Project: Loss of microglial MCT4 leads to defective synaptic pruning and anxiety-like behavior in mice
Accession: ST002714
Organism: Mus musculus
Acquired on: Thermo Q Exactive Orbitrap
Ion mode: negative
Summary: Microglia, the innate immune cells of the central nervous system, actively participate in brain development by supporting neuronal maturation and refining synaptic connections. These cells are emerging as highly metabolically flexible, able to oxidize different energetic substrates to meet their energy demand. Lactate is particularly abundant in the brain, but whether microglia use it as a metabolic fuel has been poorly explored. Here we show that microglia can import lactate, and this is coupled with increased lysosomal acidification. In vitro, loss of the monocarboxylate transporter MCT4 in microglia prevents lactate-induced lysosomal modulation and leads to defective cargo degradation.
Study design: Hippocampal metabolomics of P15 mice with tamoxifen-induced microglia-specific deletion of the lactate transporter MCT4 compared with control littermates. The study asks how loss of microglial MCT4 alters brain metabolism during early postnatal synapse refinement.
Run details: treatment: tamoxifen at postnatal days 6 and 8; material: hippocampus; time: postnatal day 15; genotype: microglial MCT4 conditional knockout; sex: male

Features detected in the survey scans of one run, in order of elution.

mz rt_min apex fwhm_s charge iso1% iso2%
466.998 0.56 4.9e4 1 - - -
281.969 0.56 4.4e4 2 - - -
268.983 0.56 4.3e4 2 - - -
213.016 0.56 4.3e4 1 - - -
233.077 0.56 4.2e4 3 - - -
80.962 0.56 3.5e4 4 - - -
290.099 0.56 3.5e4 2 - - -
352.045 0.56 2.9e4 3 - - -
284.978 0.56 2.5e4 1 - - -
442.017 0.56 1.9e4 2 - - -
196.950 0.56 9.2e4 1 - - -
793.063 0.56 9.1e4 1 - - -
189.051 0.56 8.0e4 2 - - -
558.003 0.56 7.2e4 2 - - -
363.981 0.56 6.5e4 2 - - -
371.014 0.56 6.3e4 2 - - -
709.118 0.56 5.8e4 3 - - -
564.975 0.56 5.8e4 2 - - -
670.090 0.56 5.7e4 2 - - -
612.147 0.56 5.2e4 4 - - -
331.071 0.56 4.6e4 2 - - -
337.082 0.56 2.5e4 1 - - -
313.066 0.56 2.2e4 3 - - -
219.061 0.56 2.2e4 2 - - -
279.566 0.57 9.7e4 3 - - -
258.038 0.57 8.6e4 2 - - -
111.007 0.57 8.4e4 4 - - -
341.999 0.57 7.1e4 1 - - -
397.039 0.57 4.3e4 2 - - -
331.046 0.57 4.1e4 2 - - -
363.034 0.57 3.7e4 4 - - -
301.065 0.57 3.5e4 3 - - -
124.006 0.57 3.0e4 2 - - -
253.050 0.57 8.6e4 2 - - -
321.087 0.57 8.5e4 2 - - -
204.004 0.57 8.4e4 4 - - -
288.083 0.57 8.2e4 3 - - -
425.080 0.57 8.0e4 3 - - -
274.104 0.57 7.9e4 2 - - -
560.139 0.57 7.2e4 2 - - -
105.018 0.57 6.9e4 2 - - -
251.988 0.57 6.9e4 2 - - -
433.941 0.57 6.2e4 2 - - -
547.120 0.57 5.6e4 2 - - -
315.081 0.57 5.0e4 3 - - -
475.988 0.57 4.9e4 3 - - -
260.088 0.57 4.0e4 3 - - -
391.075 0.57 3.8e4 1 - - -
156.924 0.57 2.6e4 4 - - -
279.083 0.58 1.0e5 2 - - -
142.997 0.58 9.0e4 1 - - -
290.088 0.58 8.3e4 2 - - -
502.030 0.58 8.0e4 2 - - -
378.012 0.58 7.6e4 2 - - -
344.075 0.58 7.5e4 2 - - -
226.995 0.58 7.4e4 4 - - -
153.867 0.58 7.2e4 2 - - -
530.105 0.58 7.1e4 2 - - -
248.968 0.58 6.9e4 3 - - -
112.953 0.58 6.8e4 2 - - -
238.939 0.58 6.7e4 2 - - -
263.070 0.58 6.4e4 2 - - -
231.098 0.58 5.9e4 2 - - -
426.035 0.58 5.5e4 2 - - -
333.049 0.58 5.4e4 1 - - -
203.066 0.58 5.3e4 3 - - -
239.937 0.58 5.0e4 3 - - -
586.035 0.58 4.9e4 1 - - -
294.029 0.58 4.9e4 1 - - -
193.034 0.58 4.8e4 3 - - -
199.037 0.58 4.8e4 2 - - -
315.096 0.58 4.6e4 1 - - -
523.074 0.58 4.2e4 2 - - -
219.969 0.58 4.2e4 4 - - -
155.864 0.58 4.1e4 1 - - -
357.947 0.58 4.0e4 2 - - -
726.062 0.58 3.9e4 2 - - -
223.926 0.58 3.9e4 4 - - -
163.023 0.58 3.8e4 3 - - -
345.024 0.58 3.5e4 3 - - -
189.988 0.58 3.4e4 2 - - -
289.115 0.58 3.3e4 2 - - -
126.986 0.58 3.3e4 2 - - -
141.007 0.58 3.3e4 3 - - -
138.889 0.58 3.1e4 2 - - -
94.923 0.58 2.3e4 3 - - -
182.058 0.58 8.6e4 2 - - -
142.015 0.58 7.8e4 2 - - -
116.034 0.58 6.5e4 3 - - -
287.051 0.58 6.1e4 2 - - -
587.118 0.58 5.9e4 2 - - -
152.001 0.58 5.7e4 2 - - -
98.965 0.58 5.6e4 3 - - -
242.991 0.58 5.5e4 1 - - -
470.130 0.58 5.0e4 2 - - -
206.001 0.58 4.5e4 2 - - -
309.047 0.58 3.8e4 3 - - -
155.009 0.58 2.5e4 4 - - -
157.086 0.58 2.5e4 3 - - -
479.093 0.59 9.9e4 1 - - -
189.039 0.59 9.0e4 2 - - -
542.009 0.59 7.9e4 2 - - -
122.984 0.59 5.9e4 3 - - -
613.160 0.59 5.3e4 2 - - -
350.109 0.59 4.2e4 1 - - -
627.097 0.59 3.8e4 2 - - -
76.519 0.59 3.1e4 2 - - -
86.514 0.59 2.5e4 1 - - -
150.888 0.59 2.4e4 2 - - -
171.138 0.59 2.2e4 3 - - -
455.083 0.59 1.7e4 3 - - -
529.121 0.59 7.6e4 1 - - -
152.533 0.59 6.1e4 1 - - -
281.068 0.59 5.3e4 2 - - -
230.043 0.59 2.4e4 2 - - -
586.095 0.60 2.7e4 1 - - -
249.042 0.60 1.8e4 2 - - -
328.058 0.61 9.0e4 3 - - -
197.969 0.61 5.6e4 3 - - -
286.060 0.61 2.3e4 2 - - -
199.966 0.61 2.0e4 1 - - -
108.019 0.61 2.7e4 2 - - -
347.102 0.62 8.9e4 2 - - -
154.927 0.62 6.4e4 4 - - -
259.970 0.62 5.3e4 3 - - -
137.034 0.62 4.3e4 2 - - -
249.966 0.62 3.3e4 3 - - -
256.049 0.62 1.8e4 2 - - -
189.863 0.62 1.7e4 1 - - -
132.980 0.62 8.8e4 1 - - -
247.970 0.62 8.7e4 3 - - -
236.971 0.62 6.7e4 2 - - -
244.058 0.62 4.0e4 2 - - -
140.985 0.62 3.8e4 3 - - -
229.998 0.62 3.6e4 1 - - -
201.024 0.62 3.6e4 2 - - -
244.013 0.62 3.6e4 1 - - -
496.087 0.62 3.5e4 1 - - -
154.011 0.62 3.2e4 1 - - -
177.967 0.62 3.1e4 1 - - -
369.021 0.62 3.1e4 1 - - -
254.958 0.62 3.0e4 1 - - -
193.962 0.62 2.6e4 1 - - -
170.892 0.62 2.4e4 1 - - -
172.957 0.62 2.2e4 1 - - -
121.039 0.62 2.2e4 6 - - -
100.002 0.62 2.2e4 2 - - -
198.917 0.62 2.1e4 2 - - -
247.013 0.62 2.0e4 3 - - -
164.894 0.62 1.9e4 2 - - -
150.947 0.62 1.9e4 1 - - -
171.101 0.62 1.8e4 2 - - -
540.052 0.63 7.4e4 1 - - -
221.029 0.64 9.8e4 2 - - -
265.026 0.64 8.4e4 3 - - -
155.045 0.64 6.8e4 3 - - -
320.074 0.64 6.5e4 2 - - -
266.088 0.64 6.0e4 1 - - -
334.125 0.64 3.7e4 3 - - -
103.002 0.64 1.0e5 2 - - -
359.119 0.64 6.0e4 2 - - -
346.073 0.64 5.9e4 2 - - -
307.114 0.64 5.7e4 2 - - -
243.038 0.64 5.1e4 2 - - -
280.103 0.64 3.8e4 2 - - -
268.103 0.65 1.0e5 2 - - -
223.932 0.65 9.1e4 2 - - -
250.020 0.65 7.5e4 2 - - -
128.006 0.65 7.0e4 2 - - -
121.990 0.65 6.8e4 2 - - -
376.032 0.65 6.0e4 1 - - -
159.028 0.65 5.1e4 2 - - -
122.975 0.65 4.3e4 1 - - -
346.989 0.65 3.1e4 2 - - -
432.128 0.65 2.9e4 1 - - -
105.044 0.65 2.4e4 6 - - -
100.998 0.65 8.6e4 3 - - -
302.100 0.65 8.2e4 2 - - -
299.103 0.65 5.6e4 1 - - -
112.984 0.65 4.1e4 3 - - -
80.963 0.65 3.7e4 2 - - -
169.061 0.65 2.2e4 6 - - -
146.081 0.66 9.5e4 1 - - -
632.116 0.66 9.0e4 1 - - -
285.112 0.66 8.1e4 2 - - -
108.011 0.66 7.9e4 2 - - -
220.118 0.66 7.5e4 2 - - -
298.113 0.66 5.8e4 3 - - -
466.122 0.66 4.7e4 2 - - -
603.081 0.66 3.6e4 2 - - -
84.044 0.66 2.9e4 2 - - -
275.054 0.66 2.2e4 2 - - -
318.095 0.66 1.9e4 4 - - -
73.015 0.66 1.7e4 7 - - -
387.164 0.66 9.2e4 1 - - -
637.176 0.66 8.4e4 1 - - -
113.034 0.66 8.3e4 20 - - -
288.051 0.66 5.7e4 2 - - -
149.045 0.66 5.0e4 3 - - -
385.146 0.66 2.6e4 1 - - -
98.972 0.66 1.8e4 5 - - -
276.131 0.67 9.5e4 2 - - -
654.339 0.67 8.3e4 1 - - -
201.112 0.67 7.5e4 2 - - -
165.033 0.67 6.6e4 1 - - -
89.036 0.67 6.3e4 2 - - -
212.064 0.67 4.7e4 2 - - -
97.027 0.67 3.8e4 1 - - -
97.003 0.67 2.8e4 2 - - -
116.034 0.67 1.7e4 3 - - -
507.149 0.67 1.6e4 1 - - -
228.038 0.68 9.7e4 2 - - -
106.040 0.68 9.6e4 2 - - -
155.064 0.68 9.0e4 2 - - -
484.122 0.68 7.8e4 2 - - -
282.051 0.68 7.0e4 1 - - -
424.093 0.68 3.9e4 2 - - -
418.038 0.68 3.3e4 2 - - -
609.137 0.68 3.2e4 2 - - -
359.108 0.68 3.2e4 1 - - -
131.034 0.68 2.8e4 3 - - -
274.035 0.68 2.5e4 2 - - -
355.001 0.68 1.6e4 1 - - -
527.087 0.68 1.5e4 1 - - -
100.021 0.68 1.0e5 1 - - -
144.011 0.68 8.8e4 1 - - -
209.066 0.68 4.2e4 2 - - -
293.023 0.68 3.5e4 2 - - -
198.049 0.68 2.9e4 1 - - -
254.033 0.68 2.4e4 3 - - -
161.893 0.68 1.9e4 6 - - -
214.014 0.68 1.7e4 3 - - -
246.003 0.68 1.5e4 4 - - -
222.097 0.69 3.5e4 2 - - -
342.567 0.69 2.8e4 1 - - -
228.030 0.69 2.6e4 4 - - -
165.039 0.69 9.1e4 4 - - -
334.045 0.69 8.7e4 2 - - -
298.023 0.69 7.8e4 2 - - -
168.077 0.69 6.2e4 2 - - -
578.173 0.69 3.8e4 2 - - -
401.057 0.69 3.6e4 1 - - -
328.078 0.69 3.1e4 1 - - -
348.060 0.69 3.0e4 2 - - -
336.104 0.69 2.5e4 2 - - -
169.016 0.69 2.0e4 1 - - -
164.894 0.69 1.8e4 4 - - -
308.098 0.69 1.0e4 4 - - -
441.089 0.70 1.0e5 1 - - -
131.070 0.70 9.7e4 1 - - -
288.996 0.70 9.7e4 2 - - -
124.986 0.70 9.1e4 2 - - -
115.002 0.70 9.0e4 2 - - -
251.040 0.70 8.7e4 1 - - -
128.070 0.70 8.0e4 1 - - -
254.015 0.70 7.9e4 4 - - -
319.078 0.70 7.5e4 1 - - -
101.059 0.70 7.1e4 5 - - -
314.028 0.70 7.0e4 2 - - -
146.081 0.70 6.6e4 1 - - -
175.024 0.70 6.6e4 1 - - -
282.084 0.70 6.4e4 2 - - -
374.131 0.70 6.4e4 1 - - -
177.039 0.70 6.2e4 2 - - -
417.078 0.70 5.9e4 1 - - -
192.022 0.70 5.6e4 2 - - -
365.050 0.70 5.6e4 2 - - -
136.027 0.70 5.5e4 2 - - -
332.038 0.70 5.1e4 2 - - -
289.067 0.70 4.8e4 1 - - -
223.045 0.70 4.4e4 1 - - -
338.074 0.70 4.0e4 1 - - -
268.070 0.70 3.7e4 2 - - -
171.101 0.70 3.3e4 2 - - -
341.039 0.70 3.3e4 2 - - -
157.086 0.70 3.2e4 2 - - -
67.017 0.70 3.1e4 1 - - -
187.108 0.70 3.0e4 3 - - -
279.038 0.70 2.7e4 2 - - -
408.091 0.70 2.7e4 1 - - -
150.038 0.70 2.5e4 2 - - -
163.024 0.70 2.3e4 3 - - -
100.932 0.70 2.2e4 4 - - -
391.571 0.70 2.2e4 2 - - -
420.125 0.70 1.6e4 2 - - -
303.050 0.70 1.6e4 2 - - -
253.092 0.70 1.6e4 2 - - -
133.032 0.70 1.4e4 4 - - -
239.985 0.70 1.3e4 4 - - -
288.950 0.70 1.3e4 3 - - -
96.992 0.70 1.3e4 3 - - -
96.965 0.70 1.2e4 3 - - -
110.023 0.70 8.9e3 3 - - -
241.011 0.71 9.6e4 3 - - -
208.985 0.71 8.2e4 3 - - -
130.943 0.71 3.5e4 4 - - -
210.982 0.71 3.2e4 2 - - -
320.005 0.71 2.6e4 3 - - -
288.083 0.71 2.5e4 2 - - -
311.136 0.71 2.2e4 2 - - -
241.059 0.71 1.4e4 5 - - -
181.965 0.71 1.4e4 4 - - -
405.048 0.71 1.2e4 2 - - -
168.989 0.71 1.0e4 4 - - -
255.232 0.71 1.0e4 4 - - -
307.080 0.71 9.8e3 3 - - -
134.046 0.71 6.3e4 3 - - -
243.966 0.71 4.3e4 4 - - -
287.008 0.71 1.3e4 4 - - -
201.019 0.72 1.1e4 2 - - -
161.099 0.73 9.8e4 6 - - -
136.890 0.73 7.2e4 3 - - -
186.019 0.73 3.8e4 3 - - -
194.945 0.73 3.5e4 3 - - -
237.988 0.73 3.0e4 5 - - -
135.893 0.73 2.7e4 2 - - -
197.974 0.73 2.4e4 4 - - -
96.976 0.73 2.3e4 3 - - -
196.894 0.73 2.2e4 3 - - -
176.935 0.73 2.1e4 3 - - -
173.015 0.73 1.8e4 8 - - -
271.998 0.73 1.6e4 4 - - -
347.058 0.73 1.5e4 5 - - -
299.098 0.73 1.5e4 3 - - -
202.002 0.73 1.4e4 2 - - -
228.966 0.73 1.2e4 3 - - -
322.044 0.73 1.1e4 4 - - -
156.000 0.73 9.9e3 3 - - -
159.014 0.73 9.6e3 2 - - -
138.979 0.73 9.5e3 2 - - -
219.175 0.73 7.5e3 3 - - -
160.976 0.73 9.6e4 3 - - -
104.985 0.73 6.2e4 2 - - -
188.971 0.73 5.8e4 3 - - -
108.995 0.73 5.6e4 3 - - -
270.003 0.73 5.1e4 4 - - -
118.965 0.73 4.9e4 3 - - -
95.979 0.73 3.9e4 5 - - -
146.996 0.73 3.9e4 3 - - -
115.919 0.73 3.7e4 5 - - -
172.957 0.73 3.3e4 4 - - -
174.946 0.73 3.2e4 3 - - -
146.960 0.73 3.1e4 3 - - -
189.007 0.73 3.1e4 3 - - -
194.905 0.73 3.0e4 2 - - -
152.926 0.73 3.0e4 2 - - -
194.936 0.73 2.5e4 2 - - -
177.967 0.73 2.4e4 7 - - -
193.962 0.73 2.4e4 4 - - -
221.957 0.73 2.3e4 5 - - -
168.948 0.73 2.2e4 2 - - -
192.964 0.73 2.1e4 3 - - -
220.959 0.73 1.9e4 4 - - -
255.987 0.73 1.5e4 3 - - -
90.932 0.73 1.5e4 2 - - -
236.004 0.73 1.5e4 4 - - -
187.009 0.73 1.4e4 3 - - -
210.959 0.73 1.2e4 2 - - -
270.976 0.73 1.1e4 4 - - -
100.003 0.73 1.1e4 3 - - -
222.124 0.73 1.1e4 5 - - -
168.910 0.73 1.1e4 2 - - -
154.946 0.73 1.1e4 3 - - -
210.921 0.73 1.0e4 2 - - -
84.027 0.73 8.8e3 3 - - -
290.945 0.74 8.2e4 4 - - -
167.043 0.74 5.3e4 4 - - -
163.999 0.74 4.4e4 4 - - -
76.968 0.74 4.1e4 4 - - -
176.043 0.74 3.9e4 2 - - -
118.950 0.74 3.4e4 2 - - -
157.011 0.74 3.0e4 6 - - -
255.012 0.74 2.5e4 5 - - -
136.961 0.74 2.5e4 2 - - -
369.021 0.74 2.4e4 3 - - -
156.942 0.74 2.3e4 2 - - -
161.993 0.74 1.5e4 2 - - -
259.970 0.74 1.4e4 2 - - -
207.989 0.74 1.4e4 4 - - -
201.037 0.74 1.1e4 2 - - -
168.027 0.75 7.1e4 2 - - -
134.972 0.75 6.0e4 2 - - -
200.954 0.75 3.0e4 2 - - -
182.988 0.75 2.8e4 2 - - -
154.011 0.75 1.9e4 2 - - -
207.998 0.75 1.9e4 2 - - -
216.928 0.75 1.8e4 3 - - -
240.997 0.75 1.4e4 6 - - -
151.000 0.75 1.1e4 2 - - -
218.949 0.76 1.0e5 1 - - -
220.944 0.76 9.7e4 2 - - -
204.913 0.76 9.4e4 2 - - -
204.970 0.76 8.9e4 2 - - -
162.967 0.76 8.8e4 2 - - -
116.958 0.76 8.3e4 2 - - -
152.977 0.76 8.3e4 2 - - -
178.933 0.76 7.8e4 2 - - -
180.951 0.76 6.9e4 2 - - -
178.972 0.76 6.8e4 5 - - -
160.948 0.76 5.9e4 2 - - -
